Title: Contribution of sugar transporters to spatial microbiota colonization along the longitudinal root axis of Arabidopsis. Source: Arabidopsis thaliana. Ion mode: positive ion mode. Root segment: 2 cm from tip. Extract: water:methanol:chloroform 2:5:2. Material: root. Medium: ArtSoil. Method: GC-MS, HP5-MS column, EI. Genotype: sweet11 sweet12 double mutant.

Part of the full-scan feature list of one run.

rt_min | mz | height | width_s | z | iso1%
5.30 | 91.0 | 2.2e4 | 1 | - | -
5.30 | 90.0 | 2.0e4 | 1 | - | -
5.30 | 104.0 | 1.6e4 | 1 | - | -
5.30 | 63.0 | 1.6e4 | 2 | - | -
5.31 | 184.0 | 6.0e5 | 1 | 1 | 12
5.31 | 214.0 | 3.2e5 | 1 | 1 | 13
5.31 | 229.1 | 1.3e5 | 1 | 1 | 15
5.34 | 73.1 | 3.7e5 | 2 | 1 | 10
5.34 | 200.1 | 3.3e5 | 1 | 1 | 13
5.34 | 108.0 | 4.4e4 | 1 | 1 | 10
5.34 | 89.0 | 4.2e4 | 1 | - | -
5.34 | 199.0 | 3.3e4 | 2 | - | -
5.34 | 88.1 | 2.8e4 | 1 | - | -
5.34 | 80.0 | 2.6e4 | 1 | - | -
5.34 | 81.0 | 1.7e4 | 1 | 1 | 6
5.34 | 119.0 | 1.4e4 | 1 | - | -
5.34 | 157.0 | 1.4e4 | 1 | 1 | 7
5.37 | 147.1 | 3.8e5 | 2 | 1 | 16
5.37 | 191.1 | 5.1e4 | 1 | 1 | 20
5.37 | 103.0 | 3.6e4 | 1 | - | -
5.37 | 66.0 | 2.3e4 | 1 | - | -
5.39 | 281.0 | 1.6e5 | 1 | 1 | 29
5.39 | 133.0 | 2.8e4 | 1 | - | -
5.39 | 207.0 | 2.8e4 | 2 | 1 | 21
5.40 | 221.1 | 4.1e5 | 1 | 1 | 23
5.40 | 263.1 | 1.1e5 | 1 | 1 | 24
5.40 | 205.0 | 3.7e4 | 1 | 1 | 24
5.40 | 175.0 | 3.0e4 | 1 | 1 | 20
5.40 | 262.1 | 2.4e4 | 1 | - | -
5.40 | 189.0 | 1.8e4 | 1 | 1 | 24
5.55 | 113.0 | 2.8e4 | 1 | 1 | 11
5.62 | 281.0 | 1.1e5 | 1 | 1 | 28
5.82 | 147.1 | 5.1e5 | 2 | 1 | 16
5.82 | 73.1 | 1.9e5 | 2 | 1 | 9
5.82 | 132.1 | 3.8e4 | 1 | - | -
5.82 | 163.0 | 2.8e4 | 1 | 1 | 17
5.82 | 89.0 | 2.6e4 | 1 | 1 | 13
5.82 | 133.1 | 1.6e4 | 2 | - | -
5.82 | 103.0 | 1.5e4 | 2 | - | -
5.82 | 102.0 | 1.7e4 | 2 | - | -
